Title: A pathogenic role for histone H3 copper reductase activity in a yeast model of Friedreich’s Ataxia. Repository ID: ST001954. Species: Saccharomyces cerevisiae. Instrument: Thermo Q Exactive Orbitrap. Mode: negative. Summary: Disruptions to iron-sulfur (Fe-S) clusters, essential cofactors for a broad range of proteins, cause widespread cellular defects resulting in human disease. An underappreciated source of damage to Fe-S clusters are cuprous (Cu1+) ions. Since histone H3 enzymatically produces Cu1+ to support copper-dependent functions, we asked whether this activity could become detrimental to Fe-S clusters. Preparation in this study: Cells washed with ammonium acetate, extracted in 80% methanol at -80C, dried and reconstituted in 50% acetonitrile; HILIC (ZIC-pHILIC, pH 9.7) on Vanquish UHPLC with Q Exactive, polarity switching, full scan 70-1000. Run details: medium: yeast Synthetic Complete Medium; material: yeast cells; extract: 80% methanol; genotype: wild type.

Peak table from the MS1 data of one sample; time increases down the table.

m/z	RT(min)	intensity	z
149.0261	2.61	1.8e5	-
430.1818	2.61	1.2e5	-
300.0826	2.61	8.6e4	-
129.0177	2.61	6.1e4	-
127.0386	2.61	5.5e4	-
97.0392	2.61	4.1e4	-
133.0314	2.66	5.6e5	-
177.0214	2.66	3.3e5	-
102.0545	2.66	2.4e5	-
399.1795	2.66	2.3e5	-
188.0222	2.66	2.1e5	-
526.3538	2.66	1.4e5	-
145.9789	2.66	1.0e5	-
210.0736	2.66	9.6e4	-
146.0499	2.66	9.1e4	-
128.0161	2.66	6.8e4	-
300.1013	2.66	3.1e4	-
142.9560	2.71	8.0e5	-
188.1185	2.71	3.4e5	-
144.9531	2.71	2.4e5	-
332.0567	2.71	1.9e5	-
133.9902	2.71	1.8e5	-
147.0261	2.71	1.4e5	-
363.1223	2.71	1.2e5	-
334.0534	2.71	6.9e4	-
168.0765	2.71	3.7e4	-
348.1556	2.71	3.7e4	-
117.0542	2.76	1.3e6	1
188.1616	2.76	2.1e5	-
146.0025	2.76	1.5e5	-
145.9810	2.76	1.1e5	-
146.0442	2.76	1.1e5	-
146.0139	2.76	7.5e4	-
425.2393	2.76	7.4e4	-
364.1245	2.76	5.7e4	-
99.0185	2.76	4.6e4	-
329.1903	2.76	4.4e4	-
429.2342	2.76	3.7e4	-
414.2045	2.76	3.4e4	-
168.0086	2.76	3.4e4	-
279.1341	2.81	6.0e5	1
188.0798	2.81	2.5e5	-
146.0467	2.81	2.0e5	-
188.0731	2.81	1.8e5	-
158.0807	2.81	1.7e5	-
302.1712	2.81	1.7e5	-
146.0218	2.81	1.7e5	-
146.0732	2.81	1.4e5	-
125.0705	2.81	1.0e5	-
147.0840	2.81	9.2e4	-
133.0654	2.81	8.9e4	-
146.0381	2.81	8.8e4	-
514.6712	2.81	7.8e4	-
191.0926	2.81	5.7e4	-
330.1118	2.81	4.8e4	-
416.2386	2.81	4.1e4	-
374.1710	2.81	4.0e4	-
204.0473	2.81	3.6e4	-
101.0229	2.86	9.8e5	1
131.0335	2.86	7.5e5	1
169.0604	2.86	7.3e5	1
500.6558	2.86	6.3e5	2
251.0875	2.86	5.5e5	-
188.0824	2.86	5.1e5	-
254.6969	2.86	4.9e5	-
172.0602	2.86	3.2e5	-
297.0654	2.86	3.1e5	-
130.0317	2.86	2.6e5	-
189.0889	2.86	2.2e5	-
366.1446	2.86	1.8e5	1
186.0759	2.86	1.8e5	-
344.0343	2.86	1.2e5	-
128.0702	2.86	1.2e5	-
461.2495	2.86	1.2e5	-
272.1497	2.86	8.0e4	-
160.0354	2.86	7.0e4	-
380.1188	2.86	6.0e4	-
138.0657	2.86	5.6e4	-
395.2033	2.86	5.2e4	-
160.0962	2.86	5.1e4	-
113.0341	2.86	5.0e4	-
485.3274	2.86	4.8e4	-
283.1028	2.86	4.8e4	-
189.0658	2.86	4.3e4	-
400.2187	2.86	3.6e4	-
99.0072	2.91	1.1e6	1
114.0545	2.91	6.1e5	-
392.1485	2.91	5.3e5	1
332.1816	2.91	4.9e5	-
420.2341	2.91	4.5e5	1
188.0554	2.91	3.7e5	-
146.0327	2.91	2.4e5	-
126.0545	2.91	2.4e5	-
227.1026	2.91	2.1e5	-
114.0181	2.91	1.8e5	-
146.0315	2.91	1.6e5	-
188.1293	2.91	1.5e5	-
147.0451	2.91	1.2e5	-
157.0602	2.91	1.1e5	-
250.0935	2.91	1.1e5	-
